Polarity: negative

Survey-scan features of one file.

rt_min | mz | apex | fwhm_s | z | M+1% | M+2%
0.71 | 500.917 | 9.8e2 | 3 | - | - | -
0.71 | 502.917 | 7.5e2 | 3 | - | - | -
0.71 | 386.938 | 5.2e2 | 4 | - | - | -
0.71 | 616.901 | 3.6e2 | 3 | - | - | -
0.71 | 615.901 | 3.0e2 | 4 | - | - | -
0.71 | 504.917 | 2.2e2 | 2 | - | - | -
0.71 | 516.897 | 1.6e2 | 3 | 1 | 54 | -
0.71 | 845.856 | 1.4e2 | 3 | 1 | 85 | -
0.71 | 426.917 | 1.0e2 | 3 | - | - | -
0.71 | 115.989 | 8.4e1 | 5 | - | - | -
0.71 | 116.987 | 8.0e1 | 5 | - | - | -
0.71 | 390.923 | 6.8e1 | 3 | - | - | -
0.71 | 859.833 | 4.8e1 | 3 | - | - | -
0.71 | 532.871 | 4.6e1 | 3 | - | - | -
0.72 | 272.954 | 1.3e3 | 5 | - | - | -
0.72 | 501.919 | 6.2e2 | 3 | - | - | -
0.72 | 274.957 | 5.0e2 | 4 | - | - | -
0.72 | 273.960 | 4.3e2 | 5 | - | - | -
0.72 | 614.898 | 3.9e2 | 3 | - | - | -
0.72 | 730.877 | 3.0e2 | 3 | 1 | 70 | 56
0.72 | 388.939 | 2.7e2 | 4 | - | - | -
0.72 | 728.879 | 2.6e2 | 3 | - | - | -
0.72 | 387.940 | 2.5e2 | 4 | - | - | -
0.72 | 729.880 | 2.2e2 | 3 | - | - | -
0.72 | 617.893 | 2.1e2 | 3 | - | - | -
0.72 | 844.864 | 1.9e2 | 3 | - | - | -
0.72 | 288.938 | 1.7e2 | 3 | - | - | -
0.72 | 402.917 | 1.4e2 | 4 | 1 | 37 | -
0.72 | 842.860 | 1.4e2 | 3 | - | - | -
0.72 | 843.858 | 1.3e2 | 3 | - | - | -
0.72 | 959.837 | 1.1e2 | 3 | 1 | 95 | -
0.72 | 630.876 | 1.1e2 | 3 | - | - | -
0.72 | 428.916 | 9.1e1 | 2 | - | - | -
0.72 | 632.874 | 8.5e1 | 2 | 1 | 52 | -
0.72 | 1074.815 | 7.8e1 | 4 | - | - | -
0.72 | 746.857 | 7.7e1 | 3 | - | - | -
0.72 | 505.904 | 7.6e1 | 3 | - | - | -
0.72 | 619.887 | 7.1e1 | 2 | - | - | -
0.72 | 404.921 | 6.4e1 | 3 | - | - | -
0.72 | 858.838 | 5.4e1 | 3 | - | - | -
0.72 | 861.836 | 4.7e1 | 3 | 1 | 70 | -
0.73 | 958.841 | 1.2e2 | 3 | - | - | -
0.73 | 174.958 | 8.9e1 | 3 | - | - | -
0.73 | 228.971 | 5.7e1 | 4 | - | - | -
0.73 | 1071.816 | 4.9e1 | 3 | - | - | -
0.74 | 114.986 | 4.0e2 | 4 | - | - | -
0.74 | 130.982 | 8.3e1 | 5 | - | - | -
0.76 | 158.975 | 9.0e2 | 6 | - | - | -
0.76 | 159.980 | 2.2e2 | 6 | - | - | -
0.76 | 160.977 | 1.9e2 | 5 | - | - | -
0.77 | 410.861 | 6.2e2 | 2 | - | - | -
0.77 | 412.860 | 2.5e2 | 2 | - | - | -
0.77 | 327.904 | 1.5e2 | 2 | - | - | -
0.77 | 145.931 | 7.4e1 | 3 | - | - | -
0.78 | 296.881 | 1.2e3 | 3 | - | - | -
0.78 | 380.842 | 1.0e3 | 3 | - | - | -
0.78 | 548.763 | 8.8e2 | 2 | - | - | -
0.78 | 464.802 | 8.4e2 | 3 | - | - | -
0.78 | 632.726 | 7.2e2 | 2 | - | - | -
0.78 | 716.687 | 6.8e2 | 2 | - | - | -
0.78 | 800.648 | 6.7e2 | 2 | - | - | -
0.78 | 884.611 | 4.9e2 | 2 | - | - | -
0.78 | 802.649 | 4.4e2 | 2 | - | - | -
0.78 | 550.764 | 4.2e2 | 2 | - | - | -
0.78 | 634.726 | 4.0e2 | 2 | - | - | -
0.78 | 718.686 | 3.7e2 | 3 | - | - | -
0.78 | 298.883 | 3.4e2 | 3 | - | - | -
0.78 | 466.804 | 3.4e2 | 3 | - | - | -
0.78 | 382.842 | 3.3e2 | 3 | - | - | -
0.78 | 968.571 | 3.3e2 | 2 | - | - | -
0.78 | 112.986 | 1.4e2 | 3 | - | - | -
0.78 | 280.908 | 1.2e2 | 2 | - | - | -
0.78 | 214.921 | 8.0e1 | 3 | - | - | -
0.79 | 1144.457 | 2.6e2 | 3 | - | - | -
0.79 | 806.607 | 8.8e2 | 2 | - | - | -
0.79 | 470.760 | 6.3e2 | 2 | - | - | -
0.79 | 638.681 | 5.8e2 | 2 | - | - | -
0.79 | 812.569 | 4.7e2 | 2 | - | - | -
0.79 | 724.643 | 3.8e2 | 2 | - | - | -
0.79 | 1060.494 | 3.0e2 | 2 | - | - | -
0.79 | 212.921 | 2.9e2 | 3 | - | - | -
0.79 | 810.601 | 2.7e2 | 2 | - | - | -
0.79 | 472.759 | 2.4e2 | 3 | - | - | -
0.80 | 128.957 | 2.4e3 | 3 | 1 | 3 | 10
0.80 | 644.645 | 4.3e2 | 2 | - | - | -
0.80 | 760.610 | 3.8e2 | 2 | - | - | -
0.80 | 650.608 | 1.7e2 | 2 | - | - | -
0.81 | 131.082 | 1.9e2 | 5 | - | - | -
0.82 | 173.103 | 7.0e2 | 3 | - | - | -
0.82 | 104.034 | 6.6e2 | 2 | - | - | -
0.83 | 131.044 | 9.2e2 | 2 | - | - | -
0.83 | 113.035 | 1.1e2 | 2 | - | - | -
0.84 | 132.029 | 8.9e2 | 2 | - | - | -
0.84 | 108.902 | 4.1e2 | 2 | - | - | -
0.84 | 127.049 | 2.8e2 | 2 | - | - | -
0.84 | 333.059 | 1.5e2 | 6 | - | - | -
0.85 | 135.922 | 1.9e2 | 2 | - | - | -
0.85 | 162.938 | 1.4e3 | 2 | - | - | -
0.85 | 197.917 | 2.8e2 | 3 | - | - | -
0.85 | 245.042 | 2.7e2 | 5 | - | - | -
0.85 | 195.049 | 1.2e2 | 3 | - | - | -
0.85 | 573.707 | 1.1e2 | 2 | - | - | -
0.85 | 469.782 | 8.6e1 | 2 | - | - | -
0.86 | 259.021 | 8.0e1 | 3 | - | - | -
0.86 | 738.929 | 6.2e1 | 5 | - | - | -
0.87 | 165.041 | 7.9e1 | 5 | - | - | -
0.87 | 102.056 | 6.3e1 | 3 | - | - | -
0.88 | 603.000 | 1.4e2 | 5 | - | - | -
0.88 | 107.994 | 5.6e1 | 5 | - | - | -
0.89 | 368.824 | 8.2e1 | 4 | - | - | -
0.90 | 135.029 | 6.5e1 | 3 | - | - | -
0.90 | 299.028 | 5.9e1 | 3 | - | - | -
0.90 | 309.064 | 4.8e1 | 2 | - | - | -
0.91 | 261.074 | 1.5e2 | 6 | - | - | -
0.91 | 397.985 | 1.2e2 | 3 | - | - | -
0.91 | 318.744 | 6.9e1 | 4 | - | - | -
0.92 | 565.045 | 5.6e2 | 14 | 1 | 22 | -
0.92 | 316.740 | 1.8e2 | 3 | - | - | -
0.92 | 549.055 | 5.3e1 | 4 | - | - | -
0.92 | 126.907 | 5.2e1 | 4 | - | - | -
0.93 | 232.888 | 2.3e2 | 9 | - | - | -
0.93 | 606.073 | 1.9e2 | 4 | - | - | -
0.93 | 740.101 | 1.5e2 | 2 | - | - | -
0.93 | 158.045 | 1.1e2 | 2 | - | - | -
0.93 | 202.039 | 6.6e1 | 3 | - | - | -
0.94 | 404.102 | 7.8e2 | 2 | - | - | -
0.94 | 781.193 | 7.4e2 | 2 | - | - | -
0.94 | 377.085 | 6.4e2 | 3 | 1 | 12 | 18
0.94 | 604.170 | 3.6e2 | 2 | - | - | -
0.94 | 1161.262 | 2.8e2 | 2 | - | - | -
0.94 | 819.146 | 2.7e2 | 2 | - | - | -
0.94 | 1297.200 | 1.1e2 | 3 | - | - | -
0.94 | 738.074 | 5.2e1 | 3 | - | - | -
0.95 | 438.034 | 1.9e3 | 2 | - | - | -
0.95 | 422.020 | 1.9e3 | 3 | - | - | -
0.95 | 437.046 | 1.8e3 | 3 | - | - | -
0.95 | 341.105 | 1.0e3 | 3 | - | - | -
0.95 | 424.024 | 3.8e2 | 2 | - | - | -
0.95 | 780.154 | 3.5e2 | 2 | - | - | -
0.95 | 423.029 | 3.3e2 | 3 | - | - | -
0.95 | 390.054 | 2.9e2 | 2 | - | - | -
0.95 | 897.029 | 2.4e2 | 3 | - | - | -
0.95 | 915.068 | 2.1e2 | 2 | - | - | -
0.95 | 342.114 | 1.9e2 | 3 | - | - | -
0.95 | 337.078 | 1.8e2 | 3 | - | - | -
0.95 | 643.169 | 1.7e2 | 3 | 1 | 26 | -
0.95 | 874.093 | 1.7e2 | 2 | - | - | -
0.95 | 859.067 | 1.4e2 | 2 | - | - | -
0.95 | 1123.308 | 1.4e2 | 2 | - | - | -
0.95 | 194.932 | 1.3e2 | 3 | - | - | -
0.95 | 760.078 | 1.3e2 | 3 | 1 | 39 | -
0.95 | 601.131 | 1.2e2 | 4 | - | - | -
0.95 | 1080.217 | 1.2e2 | 2 | - | - | -
0.95 | 1005.218 | 9.5e1 | 2 | - | - | -
0.95 | 516.004 | 8.6e1 | 2 | - | - | -
0.95 | 535.030 | 7.7e1 | 4 | - | - | -
0.95 | 913.283 | 6.2e1 | 3 | - | - | -
0.95 | 723.119 | 6.1e1 | 2 | - | - | -
0.95 | 421.018 | 5.5e1 | 3 | - | - | -
0.95 | 694.133 | 5.1e1 | 3 | - | - | -
0.95 | 691.107 | 4.4e1 | 2 | - | - | -
0.96 | 911.044 | 1.1e3 | 3 | - | - | -
0.96 | 571.965 | 7.5e2 | 4 | 1 | 22 | 29
0.96 | 913.045 | 4.6e2 | 3 | - | - | -
0.96 | 372.042 | 2.4e2 | 3 | - | - | -
0.96 | 540.048 | 2.3e2 | 4 | - | - | -
0.96 | 179.055 | 1.5e2 | 4 | - | - | -
0.96 | 1046.977 | 1.4e2 | 2 | - | - | -
0.96 | 1050.005 | 8.4e1 | 3 | - | - | -
0.96 | 175.024 | 6.4e1 | 5 | - | - | -
0.96 | 511.969 | 5.6e1 | 2 | - | - | -
0.96 | 323.029 | 5.2e1 | 11 | - | - | -
0.96 | 952.033 | 7.8e1 | 3 | - | - | -
0.96 | 1012.009 | 5.9e1 | 2 | - | - | -
0.96 | 491.990 | 5.5e1 | 8 | - | - | -
0.97 | 707.893 | 1.4e2 | 6 | - | - | -
0.97 | 115.003 | 1.2e2 | 10 | - | - | -
0.97 | 577.988 | 5.7e1 | 5 | - | - | -
0.98 | 133.013 | 2.0e2 | 8 | - | - | -
1.01 | 603.007 | 7.5e1 | 9 | 1 | 23 | -
1.01 | 700.970 | 4.4e1 | 7 | - | - | -
1.03 | 247.847 | 4.8e1 | 5 | - | - | -
1.04 | 566.046 | 8.1e1 | 3 | - | - | -
1.04 | 572.970 | 4.3e1 | 3 | - | - | -
1.09 | 247.842 | 4.7e1 | 9 | - | - | -
1.21 | 344.032 | 9.3e1 | 12 | - | - | -
1.21 | 359.992 | 7.4e1 | 6 | - | - | -
1.22 | 358.991 | 7.5e1 | 8 | - | - | -
1.24 | 643.168 | 6.7e1 | 4 | - | - | -
1.31 | 424.024 | 2.5e2 | 3 | - | - | -
1.31 | 423.030 | 2.3e2 | 3 | - | - | -
1.32 | 643.171 | 8.3e1 | 4 | - | - | -
1.34 | 337.076 | 1.3e2 | 5 | - | - | -
1.35 | 390.053 | 1.7e2 | 5 | 1 | 15 | 14
1.45 | 359.995 | 1.9e2 | 9 | 1 | 24 | 19
1.45 | 307.082 | 1.3e2 | 4 | - | - | -
1.45 | 651.113 | 8.4e1 | 5 | - | - | -
1.46 | 306.073 | 8.6e2 | 8 | 1 | 16 | 9
1.46 | 143.046 | 9.4e1 | 8 | - | - | -
1.46 | 288.067 | 8.6e1 | 5 | - | - | -
1.46 | 179.046 | 6.0e1 | 8 | - | - | -
1.46 | 637.124 | 5.8e1 | 7 | 1 | 28 | 23
1.46 | 160.006 | 5.3e1 | 8 | - | - | -
1.47 | 272.088 | 2.6e2 | 8 | - | - | -
1.47 | 338.068 | 7.2e1 | 7 | - | - | -
1.47 | 179.043 | 5.8e1 | 7 | - | - | -
1.47 | 404.045 | 4.9e1 | 6 | 1 | 17 | -
1.48 | 358.989 | 2.5e2 | 9 | - | - | -
1.48 | 666.072 | 2.4e2 | 7 | 1 | 69 | 29
1.48 | 344.035 | 1.8e2 | 5 | - | - | -
1.48 | 210.088 | 7.6e1 | 8 | - | - | -
1.48 | 669.076 | 5.4e1 | 8 | - | - | -
1.48 | 457.969 | 5.0e1 | 5 | - | - | -
1.48 | 354.060 | 4.3e1 | 5 | - | - | -
1.49 | 128.035 | 7.9e1 | 8 | - | - | -
1.50 | 781.083 | 5.0e1 | 5 | - | - | -
1.54 | 540.053 | 3.4e2 | 6 | 1 | 18 | -
1.54 | 565.051 | 4.4e1 | 2 | - | - | -
1.55 | 1099.152 | 4.8e1 | 4 | - | - | -
1.56 | 111.008 | 6.0e1 | 8 | - | - | -
1.57 | 191.020 | 6.2e1 | 8 | - | - | -
1.60 | 680.977 | 6.3e1 | 7 | - | - | -
1.62 | 534.958 | 1.5e2 | 8 | - | - | -
1.62 | 440.040 | 1.1e2 | 8 | - | - | -
1.63 | 438.036 | 1.3e3 | 9 | - | - | -
1.63 | 437.046 | 1.3e3 | 9 | - | - | -
1.63 | 372.043 | 3.8e2 | 7 | 1 | 14 | 14
1.63 | 911.043 | 3.1e2 | 7 | 1 | 33 | 45
1.63 | 873.091 | 1.1e2 | 6 | - | - | -
1.63 | 895.075 | 4.9e1 | 5 | - | - | -
1.64 | 436.016 | 3.8e3 | 7 | - | - | -
1.64 | 439.045 | 2.7e2 | 8 | - | - | -
1.64 | 926.000 | 1.1e2 | 5 | 1 | 34 | 39
1.66 | 488.949 | 5.1e1 | 8 | - | - | -
1.76 | 913.267 | 5.0e1 | 4 | - | - | -
1.81 | 598.095 | 5.2e1 | 4 | - | - | -
1.84 | 330.119 | 8.5e1 | 2 | - | - | -
1.87 | 763.214 | 1.8e2 | 4 | - | - | -
1.89 | 664.057 | 1.5e2 | 4 | - | - | -
1.89 | 665.065 | 1.4e2 | 4 | 1 | 37 | 31
1.89 | 427.148 | 7.7e1 | 5 | - | - | -
1.89 | 306.077 | 5.5e1 | 9 | - | - | -
1.89 | 709.108 | 4.7e1 | 3 | - | - | -
1.89 | 611.140 | 1.4e3 | 3 | 1 | 28 | 15
1.90 | 513.143 | 1.4e2 | 6 | - | - | -
1.93 | 452.049 | 2.0e2 | 4 | - | - | -
1.93 | 453.059 | 4.3e1 | 3 | - | - | -
1.95 | 137.009 | 4.3e1 | 42 | - | - | -
1.97 | 645.194 | 1.0e2 | 5 | 1 | 30 | -
1.98 | 515.161 | 1.2e2 | 4 | 1 | 22 | -
2.01 | 451.059 | 6.7e2 | 4 | - | - | -
2.01 | 452.053 | 6.6e2 | 4 | 1 | 16 | 7
2.01 | 386.060 | 1.3e2 | 4 | - | - | -
2.01 | 548.972 | 8.9e1 | 4 | - | - | -
2.06 | 685.185 | 1.4e2 | 4 | - | - | -
2.06 | 568.084 | 9.4e1 | 3 | - | - | -
2.10 | 645.188 | 8.3e1 | 4 | - | - | -
2.19 | 340.128 | 1.0e2 | 2 | - | - | -
2.23 | 611.133 | 4.4e1 | 5 | - | - | -
2.24 | 500.137 | 3.0e2 | 4 | - | - | -
2.32 | 536.111 | 4.1e2 | 2 | 1 | 24 | -
2.38 | 418.084 | 1.2e2 | 3 | - | - | -
2.38 | 137.011 | 5.4e1 | 19 | - | - | -
2.39 | 464.069 | 1.2e3 | 3 | 1 | 19 | 19
2.41 | 224.057 | 1.9e2 | 3 | - | - | -
2.43 | 208.063 | 9.9e1 | 2 | - | - | -
2.57 | 176.034 | 1.2e2 | 3 | - | - | -
2.57 | 164.070 | 8.0e1 | 3 | - | - | -
2.58 | 479.042 | 1.2e2 | 3 | - | - | -
2.58 | 406.032 | 1.2e2 | 4 | - | - | -
2.58 | 463.050 | 8.0e1 | 4 | - | - | -
2.58 | 339.092 | 7.3e1 | 3 | - | - | -
2.59 | 477.028 | 1.1e2 | 4 | 1 | 28 | -
2.66 | 315.066 | 1.1e3 | 3 | - | - | -
2.66 | 137.009 | 4.3e1 | 21 | - | - | -
2.66 | 316.076 | 2.7e2 | 3 | - | - | -
2.66 | 684.062 | 1.2e2 | 2 | 1 | 49 | -
2.66 | 459.988 | 4.7e1 | 6 | - | - | -
2.67 | 413.989 | 1.2e2 | 4 | - | - | -
2.67 | 414.993 | 8.5e1 | 3 | 1 | 19 | -
2.68 | 322.094 | 1.6e2 | 3 | - | - | -
2.68 | 374.058 | 1.1e2 | 3 | 1 | 22 | -
2.73 | 727.197 | 4.9e1 | 3 | - | - | -
2.75 | 338.088 | 1.1e2 | 3 | - | - | -
2.77 | 138.056 | 4.7e1 | 3 | - | - | -
2.79 | 137.009 | 4.4e1 | 12 | - | - | -
2.81 | 495.067 | 7.9e1 | 3 | - | - | -
2.83 | 404.002 | 1.1e2 | 3 | - | - | -
2.86 | 576.999 | 1.2e2 | 4 | 1 | 34 | -
2.87 | 479.086 | 8.9e2 | 3 | - | - | -
2.87 | 480.083 | 8.4e2 | 3 | 1 | 19 | 8
2.87 | 414.087 | 8.0e1 | 3 | - | - | -
2.88 | 353.097 | 8.0e1 | 4 | - | - | -
2.97 | 728.193 | 9.1e1 | 3 | - | - | -
3.08 | 137.010 | 4.4e1 | 11 | - | - | -
3.12 | 519.968 | 6.7e1 | 4 | - | - | -
3.12 | 520.964 | 5.3e1 | 5 | - | - | -
3.12 | 472.956 | 4.7e1 | 3 | - | - | -
3.13 | 421.050 | 2.2e3 | 3 | - | - | -
3.13 | 422.041 | 2.1e3 | 3 | - | - | -
3.13 | 894.009 | 4.2e2 | 3 | 1 | 34 | -
3.13 | 841.096 | 2.8e2 | 2 | - | - | -
3.13 | 423.050 | 2.5e2 | 3 | - | - | -
3.13 | 500.003 | 2.0e2 | 3 | - | - | -
3.13 | 863.079 | 1.6e2 | 3 | - | - | -
3.13 | 424.040 | 1.5e2 | 4 | - | - | -
3.13 | 865.064 | 1.2e2 | 3 | 1 | 41 | 38
3.13 | 843.103 | 1.1e2 | 2 | - | - | -
3.13 | 897.022 | 1.0e2 | 4 | - | - | -
3.13 | 879.053 | 9.7e1 | 3 | - | - | -
3.13 | 1320.058 | 7.7e1 | 3 | - | - | -
3.13 | 899.015 | 5.5e1 | 2 | - | - | -
3.13 | 259.011 | 5.1e1 | 2 | - | - | -
3.13 | 290.988 | 4.7e1 | 3 | - | - | -
3.14 | 436.040 | 6.9e2 | 5 | 1 | 16 | 16
3.15 | 508.098 | 2.4e2 | 3 | - | - | -
3.16 | 323.131 | 7.8e2 | 3 | - | - | -
3.16 | 324.138 | 1.2e2 | 2 | - | - | -
3.17 | 437.040 | 8.7e1 | 3 | - | - | -
3.21 | 285.060 | 3.4e2 | 3 | - | - | -
3.22 | 371.096 | 2.4e2 | 3 | - | - | -
3.26 | 137.009 | 4.6e1 | 9 | - | - | -
3.27 | 285.020 | 5.6e1 | 4 | - | - | -
3.31 | 551.177 | 1.7e2 | 3 | 1 | 30 | -
3.38 | 591.020 | 2.5e2 | 3 | 1 | 32 | -
3.38 | 1038.129 | 1.1e2 | 3 | - | - | -
3.39 | 493.092 | 2.8e3 | 3 | - | - | -
3.39 | 494.098 | 2.5e3 | 3 | - | - | -
3.39 | 1488.198 | 6.2e1 | 3 | - | - | -
3.40 | 448.047 | 2.8e3 | 3 | - | - | -
3.40 | 940.160 | 6.6e2 | 2 | 1 | 36 | 31
3.40 | 993.076 | 2.6e2 | 3 | - | - | -
3.40 | 428.102 | 2.6e2 | 3 | 1 | 24 | 16
3.40 | 572.058 | 2.1e2 | 2 | - | - | -
3.40 | 1442.144 | 1.5e2 | 2 | 1 | 63 | -
3.40 | 995.066 | 1.1e2 | 3 | - | - | -
3.40 | 248.846 | 7.2e1 | 2 | - | - | -
3.41 | 447.685 | 7.6e2 | 2 | - | - | -
3.41 | 815.152 | 5.7e2 | 3 | 1 | 39 | 23
3.41 | 895.110 | 4.6e2 | 2 | 1 | 38 | 31
3.41 | 447.551 | 4.0e2 | 2 | - | - | -
3.41 | 450.050 | 4.0e2 | 4 | - | - | -
3.41 | 948.021 | 3.9e2 | 4 | - | - | -
3.41 | 527.012 | 2.2e2 | 3 | - | - | -
3.41 | 388.071 | 2.0e2 | 3 | - | - | -
3.41 | 917.092 | 1.4e2 | 3 | - | - | -
3.41 | 463.051 | 1.3e2 | 4 | - | - | -
3.41 | 950.024 | 1.1e2 | 2 | - | - | -
3.41 | 1397.097 | 1.1e2 | 2 | - | - | -
3.41 | 445.037 | 6.1e1 | 5 | - | - | -
3.41 | 1025.189 | 4.8e1 | 4 | - | - | -
3.42 | 479.044 | 2.8e2 | 4 | 1 | 23 | 19
3.42 | 420.033 | 5.7e1 | 3 | - | - | -
3.42 | 1396.074 | 5.4e1 | 3 | - | - | -
3.42 | 517.980 | 5.2e1 | 3 | - | - | -
3.42 | 545.975 | 1.9e2 | 6 | - | - | -
3.43 | 451.048 | 2.4e2 | 4 | 1 | 25 | 15
3.44 | 223.060 | 2.5e2 | 3 | 1 | 13 | -
3.44 | 137.021 | 2.0e2 | 2 | - | - | -
3.44 | 385.115 | 8.1e1 | 3 | - | - | -
3.48 | 901.263 | 8.5e1 | 3 | - | - | -
3.53 | 388.076 | 1.2e2 | 3 | - | - | -
3.54 | 137.009 | 6.2e1 | 4 | - | - | -
3.54 | 446.109 | 5.4e1 | 3 | - | - | -
3.56 | 755.202 | 1.2e2 | 3 | - | - | -
3.68 | 371.098 | 6.2e1 | 3 | - | - | -
3.70 | 508.098 | 1.1e2 | 3 | - | - | -
3.70 | 455.108 | 5.1e1 | 4 | - | - | -
3.75 | 739.203 | 3.7e3 | 3 | 1 | 34 | 9
3.75 | 771.196 | 4.3e2 | 3 | 1 | 39 | -
3.75 | 838.135 | 2.0e2 | 3 | - | - | -
3.75 | 839.132 | 1.7e2 | 3 | 1 | 34 | -
3.75 | 1133.312 | 9.4e1 | 4 | - | - | -
3.75 | 792.130 | 8.7e1 | 4 | - | - | -
3.75 | 1134.296 | 4.3e1 | 3 | - | - | -
3.76 | 1085.306 | 1.3e2 | 3 | 1 | 43 | -
3.76 | 444.001 | 9.1e1 | 3 | - | - | -
3.80 | 434.055 | 1.5e3 | 3 | - | - | -
3.80 | 435.065 | 3.2e2 | 3 | - | - | -
3.81 | 450.053 | 5.8e2 | 3 | 1 | 18 | 18
3.81 | 436.061 | 2.8e2 | 4 | 1 | 20 | -
3.81 | 451.062 | 9.7e1 | 4 | - | - | -
3.81 | 422.056 | 6.0e2 | 3 | 1 | 21 | 14
3.82 | 811.297 | 5.4e1 | 2 | 1 | 70 | -
3.84 | 385.091 | 3.5e3 | 2 | - | - | -
3.84 | 386.111 | 1.4e3 | 3 | - | - | -
3.84 | 824.145 | 7.2e2 | 3 | - | - | -
3.84 | 247.060 | 5.2e2 | 3 | - | - | -
3.84 | 1210.266 | 3.9e2 | 3 | 1 | 85 | 38
3.84 | 190.025 | 2.8e2 | 4 | - | - | -
3.84 | 206.054 | 2.1e2 | 4 | - | - | -
3.84 | 771.227 | 1.9e2 | 2 | 1 | 36 | -
3.84 | 265.072 | 1.7e2 | 3 | - | - | -
3.84 | 1596.385 | 8.0e1 | 2 | - | - | -
3.84 | 870.150 | 6.4e1 | 3 | - | - | -
3.84 | 822.147 | 5.9e1 | 2 | - | - | -
3.84 | 861.125 | 5.7e1 | 4 | 1 | 67 | -
3.84 | 875.159 | 5.4e1 | 3 | - | - | -
3.84 | 528.038 | 5.3e1 | 5 | - | - | -
3.85 | 205.043 | 1.1e3 | 2 | - | - | -
